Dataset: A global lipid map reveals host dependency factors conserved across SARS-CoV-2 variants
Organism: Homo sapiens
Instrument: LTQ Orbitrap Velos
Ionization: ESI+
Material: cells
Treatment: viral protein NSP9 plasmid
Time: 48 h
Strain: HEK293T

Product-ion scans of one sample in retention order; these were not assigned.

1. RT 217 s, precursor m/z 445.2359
m/e = 143.101; 251.140; 297.231; 317.709; 329.798; 333.398; 341.085; 343.252; 344.266; 345.260; 355.089; 360.709; 362.992; 369.223; 384.384; 385.144; 386.752; 422.707; 426.786; 428.424; 429.119; 436.795
Rel. Int. = 7; 5; 5; 9; 12; 6; 8; 12; 5; 7; 14; 7; 58; 9; 8; 6; 14; 9; 15; 62; 100; 31

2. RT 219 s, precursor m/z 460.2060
m/e = 201.092; 203.167; 258.205; 311.206; 312.120; 313.329; 340.121; 345.051; 369.291; 375.147; 376.175; 378.247; 378.983; 392.303; 402.391; 442.302; 443.287
Rel. Int. = 6; 3; 3; 3; 100; 5; 12; 2; 3; 32; 4; 2; 6; 3; 2; 14; 27

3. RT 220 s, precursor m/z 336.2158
m/e = 86.039; 116.018; 117.968; 145.033; 149.918; 212.076; 215.237; 221.002; 222.188; 249.002; 251.944; 254.079; 273.184; 274.283; 276.991; 278.155; 278.977; 287.252; 290.341; 293.272; 318.295; 319.267
Rel. Int. = 34; 24; 12; 7; 7; 14; 62; 5; 27; 9; 36; 11; 9; 9; 14; 23; 9; 38; 50; 9; 100; 76

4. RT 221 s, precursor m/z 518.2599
m/e = 138.056; 159.140; 201.046; 203.062; 219.058; 312.116; 322.919; 339.175; 375.155; 384.916; 442.194; 460.144; 460.206; 460.305; 511.698
Rel. Int. = 10; 2; 6; 4; 6; 45; 2; 3; 16; 2; 7; 3; 100; 2; 2

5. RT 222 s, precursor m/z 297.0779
m/e = 100.076; 236.202; 279.233; 297.077
Rel. Int. = 100; 65; 4; 10

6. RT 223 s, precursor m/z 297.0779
m/e = 100.114; 185.172; 223.261; 236.253; 237.174; 279.253; 280.317
Rel. Int. = 33; 2; 2; 100; 4; 31; 7

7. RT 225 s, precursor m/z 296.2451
m/e = 100.075; 110.088; 127.140; 155.164; 200.052; 222.163; 226.890; 238.167; 249.272; 265.252; 278.207; 279.194; 280.082
Rel. Int. = 7; 8; 4; 5; 4; 5; 2; 3; 2; 4; 38; 100; 7

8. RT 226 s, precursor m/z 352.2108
m/e = 74.008; 88.122; 103.072; 128.970; 210.172; 219.109; 233.128; 239.168; 253.184; 265.090; 276.167; 277.331; 279.255; 282.276; 289.323; 291.143; 306.099; 310.689; 316.358; 333.254; 334.212; 335.220
Rel. Int. = 9; 100; 13; 21; 15; 15; 46; 11; 9; 20; 12; 19; 30; 20; 16; 37; 47; 18; 16; 17; 71; 62

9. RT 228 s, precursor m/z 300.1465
m/e = 71.943; 80.986; 133.096; 151.058; 183.143; 186.031; 191.088; 201.136; 222.948; 227.229; 240.210; 241.170; 243.175; 254.218; 258.207; 267.199; 268.284; 269.299; 271.248; 282.260; 283.306; 291.117
Rel. Int. = 13; 44; 33; 8; 12; 8; 29; 38; 16; 29; 47; 7; 18; 96; 38; 17; 98; 64; 14; 61; 100; 21

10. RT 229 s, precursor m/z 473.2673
m/e = 128.960; 249.086; 252.272; 253.195; 313.390; 335.300; 351.345; 359.268; 370.322; 387.915; 391.106; 403.282; 412.392; 413.288; 414.150; 415.243; 416.176; 430.074; 431.289; 441.390; 455.291; 456.348
Rel. Int. = 12; 14; 15; 19; 15; 13; 7; 20; 11; 23; 24; 10; 8; 61; 18; 100; 22; 34; 7; 47; 51; 65

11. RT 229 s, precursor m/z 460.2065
m/e = 90.117; 96.091; 99.929; 138.056; 164.801; 172.002; 184.142; 201.048; 203.062; 208.124; 219.059; 295.931; 312.117; 323.994; 360.835; 375.153; 398.342; 442.194; 458.203; 460.206
Rel. Int. = 5; 5; 5; 47; 5; 5; 5; 20; 9; 5; 27; 6; 100; 8; 8; 46; 6; 19; 6; 62

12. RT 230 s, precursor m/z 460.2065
m/e = 312.091; 315.239; 340.172; 343.313; 345.110; 356.181; 357.416; 370.408; 375.268; 379.010; 400.290; 401.161; 441.653; 442.413; 443.390
Rel. Int. = 100; 2; 14; 5; 3; 4; 8; 3; 16; 4; 3; 4; 4; 18; 22

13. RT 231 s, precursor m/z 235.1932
m/e = 81.116; 119.138; 133.096; 137.081; 139.027; 146.100; 151.095; 163.118; 173.209; 192.168; 217.979
Rel. Int. = 3; 3; 26; 5; 3; 4; 100; 3; 12; 3; 3

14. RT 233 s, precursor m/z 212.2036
m/e = 100.125; 126.115; 128.110; 141.180; 152.176; 153.134; 180.175; 182.136; 194.160; 195.150
Rel. Int. = 2; 5; 13; 11; 74; 44; 32; 8; 8; 100

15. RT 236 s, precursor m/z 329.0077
m/e = 97.094; 98.985; 104.993; 116.054; 136.167; 143.846; 143.856; 174.993; 195.841; 208.197; 225.266; 247.005; 268.265; 329.008
Rel. Int. = 4; 36; 8; 100; 5; 5; 4; 13; 6; 5; 4; 8; 29; 84

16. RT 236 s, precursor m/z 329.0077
m/e = 75.074; 117.066; 118.009; 145.120; 175.095; 177.190; 183.182; 217.208; 227.239; 247.064; 249.971; 251.059; 253.133; 255.221; 283.299; 287.343; 292.274; 292.995; 297.301; 310.344; 311.363; 312.269
Rel. Int. = 13; 15; 16; 5; 16; 9; 19; 12; 17; 26; 9; 46; 100; 10; 18; 7; 5; 9; 4; 35; 68; 11

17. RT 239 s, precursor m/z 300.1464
m/e = 130.855; 143.149; 240.160; 268.266; 300.146
Rel. Int. = 1; 1; 1; 1; 100

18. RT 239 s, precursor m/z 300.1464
m/e = 81.022; 126.165; 148.184; 189.230; 199.014; 201.226; 207.042; 226.259; 236.168; 240.278; 240.945; 242.095; 254.278; 264.300; 268.325; 282.312; 283.199
Rel. Int. = 6; 5; 5; 4; 9; 8; 4; 5; 3; 9; 4; 4; 10; 16; 57; 82; 100

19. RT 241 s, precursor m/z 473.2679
m/e = 197.143; 237.299; 251.214; 315.299; 325.087; 329.231; 355.186; 357.254; 361.111; 367.002; 373.128; 387.814; 391.318; 399.438; 405.062; 409.282; 412.818; 415.099; 446.108; 455.148; 456.335; 464.846
Rel. Int. = 15; 24; 8; 13; 34; 19; 27; 80; 24; 13; 50; 10; 9; 52; 15; 10; 33; 100; 12; 23; 20; 43

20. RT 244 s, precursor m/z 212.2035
m/e = 136.137; 140.120; 152.080; 153.153; 178.160; 180.164; 194.026; 195.055
Rel. Int. = 58; 66; 77; 71; 47; 39; 100; 76

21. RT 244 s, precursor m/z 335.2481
m/e = 238.218; 274.195; 299.272; 335.248
Rel. Int. = 100; 82; 7; 20

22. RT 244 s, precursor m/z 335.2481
m/e = 238.262; 274.206; 299.275
Rel. Int. = 12; 100; 19

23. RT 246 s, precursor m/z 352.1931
m/e = 105.115; 121.120; 128.976; 144.041; 145.058; 170.979; 172.126; 181.090; 186.120; 217.156; 220.155; 226.232; 242.269; 254.202; 262.199; 270.071; 290.097; 292.072; 293.119; 320.306; 334.384; 335.286
Rel. Int. = 19; 5; 6; 16; 9; 14; 21; 3; 16; 71; 9; 23; 30; 7; 28; 11; 66; 21; 57; 7; 100; 67

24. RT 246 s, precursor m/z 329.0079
m/e = 98.984; 104.993; 116.053; 117.056; 118.049; 174.992; 212.202; 268.265; 299.968; 329.007
Rel. Int. = 7; 3; 100; 3; 9; 3; 2; 9; 8; 80

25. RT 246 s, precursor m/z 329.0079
m/e = 90.119; 106.053; 115.999; 117.066; 167.153; 174.194; 175.057; 177.060; 181.182; 186.216; 197.167; 213.171; 227.167; 246.973; 251.094; 253.055; 255.275; 268.331; 269.238; 287.253; 298.286; 311.375
Rel. Int. = 4; 4; 9; 26; 4; 6; 17; 4; 4; 4; 3; 4; 8; 11; 24; 71; 15; 100; 3; 4; 7; 17

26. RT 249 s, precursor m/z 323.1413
m/e = 91.032; 97.040; 98.934; 101.047; 133.043; 149.170; 161.187; 169.169; 177.139; 195.183; 241.302; 261.236; 262.242; 263.234; 265.274; 267.337; 280.106; 280.804; 287.290; 291.269; 293.173; 305.261
Rel. Int. = 3; 3; 9; 14; 5; 6; 11; 15; 9; 10; 6; 4; 9; 17; 11; 7; 5; 2; 15; 22; 7; 100

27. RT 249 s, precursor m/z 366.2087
m/e = 80.916; 101.079; 144.109; 153.110; 171.015; 187.209; 211.135; 219.111; 235.194; 262.273; 263.287; 268.245; 278.795; 281.133; 284.131; 295.209; 296.356; 320.276; 325.033; 336.311; 339.813; 360.400
Rel. Int. = 12; 10; 11; 27; 18; 19; 80; 7; 36; 39; 100; 45; 54; 54; 11; 19; 25; 22; 38; 90; 60; 65

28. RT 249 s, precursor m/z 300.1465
m/e = 219.863; 231.128; 286.797; 300.146
Rel. Int. = 1; 1; 1; 100

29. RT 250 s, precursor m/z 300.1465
m/e = 83.065; 157.106; 197.125; 213.006; 214.267; 225.253; 227.247; 232.162; 238.300; 239.285; 265.311; 283.282
Rel. Int. = 13; 2; 16; 10; 5; 4; 16; 23; 19; 12; 12; 100

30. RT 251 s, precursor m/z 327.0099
m/e = 99.093; 116.063; 133.084; 139.139; 145.057; 171.165; 175.029; 195.197; 217.179; 220.977; 224.226; 235.296; 249.735; 251.083; 253.186; 254.283; 267.176; 269.108; 270.739; 285.249; 298.110; 309.207
Rel. Int. = 22; 30; 9; 3; 4; 5; 8; 8; 3; 7; 4; 10; 5; 100; 12; 4; 12; 3; 11; 16; 3; 36

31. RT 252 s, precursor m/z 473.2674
m/e = 142.944; 191.181; 265.094; 311.145; 325.265; 327.146; 339.131; 357.245; 388.096; 388.931; 391.012; 405.337; 410.280; 413.025; 414.060; 415.207; 421.264; 437.371; 441.346; 455.349; 456.395; 464.802
Rel. Int. = 4; 6; 5; 9; 6; 7; 8; 47; 11; 3; 27; 9; 6; 27; 2; 100; 5; 11; 3; 44; 43; 24

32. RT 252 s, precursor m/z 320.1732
m/e = 88.002; 116.098; 183.224; 184.203; 196.176; 245.044; 250.227; 262.242; 276.291; 282.346; 284.280; 302.197; 303.272
Rel. Int. = 3; 86; 21; 8; 4; 2; 4; 8; 11; 6; 9; 100; 9

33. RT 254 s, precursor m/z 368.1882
m/e = 88.053; 131.162; 196.093; 227.124; 235.182; 243.296; 259.268; 281.133; 287.039; 295.315; 309.367; 323.391; 327.151; 333.376; 350.253; 351.291
Rel. Int. = 43; 2; 2; 2; 6; 2; 6; 26; 2; 16; 100; 7; 6; 8; 26; 9

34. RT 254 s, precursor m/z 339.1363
m/e = 92.048; 100.004; 122.102; 133.024; 135.118; 138.906; 184.952; 221.934; 256.965; 265.255
Rel. Int. = 71; 75; 53; 58; 100; 67; 61; 54; 57; 70

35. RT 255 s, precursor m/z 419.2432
m/e = 118.046; 123.023; 126.987; 147.104; 148.996; 167.140; 265.302; 275.157; 284.172; 285.159; 287.350; 293.219; 302.946; 322.023; 336.998; 359.002; 360.076; 376.224; 393.188; 401.337; 402.388; 410.935
Rel. Int. = 27; 11; 89; 16; 42; 17; 41; 100; 12; 12; 23; 43; 40; 17; 36; 34; 12; 9; 9; 22; 41; 57

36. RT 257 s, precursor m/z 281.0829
m/e = 88.037; 107.122; 116.100; 122.981; 126.849; 147.178; 148.095; 207.910; 209.204; 221.092; 234.262; 240.050; 245.152; 264.326
Rel. Int. = 5; 3; 100; 9; 3; 5; 3; 24; 8; 12; 7; 4; 15; 3

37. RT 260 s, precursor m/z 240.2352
m/e = 81.942; 110.130; 116.060; 130.099; 133.989; 150.022; 152.156; 154.078; 155.134; 169.116; 180.048; 181.137; 182.109; 194.079; 195.209; 197.992; 198.863; 205.199; 206.240; 208.249; 222.198; 223.085
Rel. Int. = 19; 6; 9; 14; 6; 10; 14; 17; 45; 5; 22; 100; 2; 25; 5; 7; 3; 20; 9; 8; 51; 26

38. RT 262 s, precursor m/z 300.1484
m/e = 103.989; 104.098; 164.934; 178.187; 215.906; 268.266; 272.880; 272.924; 300.146
Rel. Int. = 1; 1; 1; 1; 1; 1; 1; 1; 100

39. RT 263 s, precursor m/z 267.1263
m/e = 83.084; 95.093; 106.898; 123.088; 147.118; 149.147; 159.145; 166.184; 168.078; 195.171; 203.254; 205.167; 209.012; 211.257; 221.149; 223.124; 225.168; 239.261; 248.219; 249.225
Rel. Int. = 12; 8; 42; 8; 15; 14; 13; 4; 3; 9; 16; 5; 14; 5; 13; 4; 29; 7; 3; 100

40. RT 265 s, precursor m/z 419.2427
m/e = 127.103; 149.017; 167.104; 195.099; 257.123; 265.246; 273.728; 275.025; 285.173; 293.205; 317.225; 324.357; 354.924; 356.910; 361.163; 363.268; 365.042; 378.105; 387.395; 401.184; 402.205; 410.798
Rel. Int. = 77; 53; 15; 29; 16; 58; 32; 53; 12; 20; 10; 20; 17; 11; 33; 9; 13; 16; 18; 53; 100; 35

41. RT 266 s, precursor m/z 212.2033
m/e = 72.061; 121.154; 136.173; 137.167; 138.182; 140.182; 152.154; 153.195; 171.072; 179.209; 180.222; 194.177; 195.143
Rel. Int. = 84; 69; 77; 23; 44; 24; 67; 19; 5; 60; 76; 100; 79

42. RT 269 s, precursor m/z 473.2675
m/e = 213.108; 216.975; 255.206; 325.145; 343.307; 357.088; 371.319; 391.314; 403.912; 413.178; 414.436; 415.227; 416.027; 428.793; 430.029; 431.162; 437.494; 441.020; 445.242; 453.767; 455.425; 456.457
Rel. Int. = 33; 16; 22; 14; 13; 71; 16; 80; 21; 100; 18; 78; 15; 55; 20; 44; 33; 9; 8; 9; 37; 85

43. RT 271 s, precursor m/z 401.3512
m/e = 157.038; 159.101; 179.120; 201.025; 205.180; 219.009; 257.188; 271.064; 299.285; 301.285; 313.190; 314.301; 318.995; 327.161; 341.254; 343.182; 344.309; 357.171; 366.333; 383.242; 384.234; 392.705
Rel. Int. = 5; 3; 2; 4; 3; 2; 6; 6; 4; 4; 5; 2; 2; 9; 4; 100; 10; 4; 3; 27; 11; 24

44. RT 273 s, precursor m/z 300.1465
m/e = 159.976; 179.974; 257.850; 267.183; 272.172; 291.081; 300.146
Rel. Int. = 1; 1; 1; 1; 1; 1; 100

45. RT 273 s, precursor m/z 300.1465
m/e = 99.039; 109.115; 116.148; 138.141; 161.077; 172.152; 179.097; 200.184; 213.083; 225.219; 227.209; 238.229; 239.201; 240.046; 253.235; 256.232; 265.190; 268.288; 269.107; 272.105; 282.243; 283.224
Rel. Int. = 7; 22; 6; 7; 5; 11; 13; 6; 6; 10; 5; 23; 42; 9; 14; 5; 5; 41; 14; 8; 100; 93

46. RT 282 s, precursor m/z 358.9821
m/e = 121.099; 137.075; 179.050; 189.201; 197.036; 211.136; 213.233; 230.020; 237.097; 255.243; 256.223; 266.125; 270.275; 284.251; 285.827; 297.774; 299.693; 303.212; 312.280; 329.230; 338.778; 341.373
Rel. Int. = 20; 13; 9; 10; 8; 7; 7; 15; 7; 14; 38; 33; 6; 13; 9; 35; 8; 39; 13; 8; 16; 100

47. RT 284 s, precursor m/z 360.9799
m/e = 103.042; 108.079; 116.054; 118.049; 138.120; 172.219; 193.046; 229.975; 231.972; 241.967; 278.840; 285.035; 360.980
Rel. Int. = 1; 1; 50; 5; 1; 1; 2; 8; 29; 5; 1; 3; 100

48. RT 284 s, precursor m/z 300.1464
m/e = 104.063; 112.848; 135.951; 166.106; 173.203; 207.854; 268.266; 269.269; 282.245; 300.146
Rel. Int. = 1; 1; 1; 1; 1; 1; 2; 2; 1; 100

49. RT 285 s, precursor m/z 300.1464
m/e = 66.973; 79.095; 86.077; 96.007; 109.111; 116.114; 117.153; 123.098; 152.018; 185.216; 200.099; 226.276; 227.130; 228.118; 240.815; 244.169; 259.135; 268.287; 269.272; 281.135; 282.330; 283.163
Rel. Int. = 12; 3; 3; 14; 8; 23; 5; 9; 8; 5; 6; 12; 11; 6; 10; 5; 12; 26; 5; 5; 78; 100

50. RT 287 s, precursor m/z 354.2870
m/e = 103.026; 175.063; 336.651; 337.294
Rel. Int. = 100; 50; 10; 11

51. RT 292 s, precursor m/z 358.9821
m/e = 89.034; 106.111; 145.111; 189.146; 197.127; 201.120; 205.112; 211.114; 218.198; 248.248; 258.175; 287.728; 297.303; 299.348; 300.246; 302.236; 318.235; 322.322; 327.855; 341.315
Rel. Int. = 8; 9; 15; 5; 4; 5; 6; 10; 9; 6; 7; 7; 15; 19; 32; 16; 12; 34; 32; 100

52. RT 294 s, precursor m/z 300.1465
m/e = 111.076; 149.914; 194.026; 222.101; 224.018; 239.222; 268.264; 281.268; 284.905; 300.146
Rel. Int. = 1; 1; 1; 1; 1; 1; 1; 1; 1; 100

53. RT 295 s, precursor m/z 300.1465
m/e = 90.051; 100.083; 126.121; 129.080; 159.072; 207.092; 219.017; 225.217; 237.090; 238.251; 243.182; 254.299; 258.220; 281.266; 283.268; 285.205
Rel. Int. = 8; 8; 5; 4; 8; 12; 5; 10; 8; 100; 8; 9; 9; 15; 14; 9

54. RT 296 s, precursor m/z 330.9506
m/e = 98.985; 116.053; 152.014; 183.933; 201.943; 211.938; 229.974; 255.005; 330.950
Rel. Int. = 2; 60; 2; 2; 24; 4; 2; 4; 100

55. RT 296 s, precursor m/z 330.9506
m/e = 77.067; 116.060; 134.031; 143.942; 169.195; 209.202; 220.207; 249.147; 253.051; 254.942; 257.303; 259.208; 263.180; 269.299; 286.243; 287.080; 301.782
Rel. Int. = 4; 15; 4; 2; 5; 36; 2; 17; 100; 31; 18; 5; 17; 48; 3; 3; 35

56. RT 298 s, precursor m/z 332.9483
m/e = 116.054; 117.057; 118.049; 154.012; 185.931; 201.943; 203.941; 213.937; 257.005; 332.948
Rel. Int. = 66; 4; 4; 2; 1; 6; 26; 4; 2; 100

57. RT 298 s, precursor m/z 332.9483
m/e = 100.139; 116.132; 155.040; 181.033; 183.849; 212.230; 215.274; 235.237; 261.910; 269.017; 270.173; 271.065; 272.214; 273.222; 275.069; 296.267; 297.357; 297.972; 301.802; 314.308; 315.310; 316.185
Rel. Int. = 24; 100; 14; 31; 14; 12; 9; 8; 16; 20; 47; 7; 27; 49; 54; 23; 21; 16; 14; 11; 60; 78

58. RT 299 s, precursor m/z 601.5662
m/e = 221.006; 267.081; 301.228; 314.100; 334.315; 345.324; 356.168; 381.246; 458.876; 469.061; 487.718; 495.329; 516.331; 519.105; 520.565; 541.357; 543.336; 545.609; 557.157; 583.620; 584.504; 591.619
Rel. Int. = 8; 4; 100; 5; 5; 5; 6; 9; 4; 6; 4; 5; 5; 19; 5; 12; 12; 7; 4; 9; 83; 4

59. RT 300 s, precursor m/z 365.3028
m/e = 99.078; 115.050; 155.041; 173.200; 175.058; 195.141; 207.122; 221.080; 231.269; 255.198; 273.264; 291.354; 297.060; 305.056; 309.351; 319.168; 321.194; 323.253; 336.673; 340.060; 347.354; 348.116
Rel. Int. = 7; 31; 11; 14; 17; 14; 11; 6; 9; 9; 7; 10; 23; 36; 12; 7; 18; 16; 13; 24; 100; 20

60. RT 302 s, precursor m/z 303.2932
m/e = 240.250; 241.236; 242.247
Rel. Int. = 18; 65; 100

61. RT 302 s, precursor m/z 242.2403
m/e = 184.180; 207.140; 242.240
Rel. Int. = 1; 1; 100

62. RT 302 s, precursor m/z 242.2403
m/e = 140.101; 141.996; 153.098; 171.186; 182.199; 182.934; 201.022; 207.183; 214.218; 224.221; 225.145
Rel. Int. = 6; 25; 17; 3; 5; 8; 11; 13; 15; 100; 65

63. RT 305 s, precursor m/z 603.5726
m/e = 177.195; 265.237; 277.722; 299.784; 305.910; 313.367; 375.019; 405.242; 427.247; 501.544; 510.393; 511.367; 521.167; 524.099; 526.216; 541.183; 546.787; 553.669; 561.355; 585.774; 586.601; 594.896
Rel. Int. = 9; 8; 5; 6; 7; 5; 6; 7; 7; 8; 100; 6; 14; 16; 9; 7; 40; 6; 5; 6; 9; 12
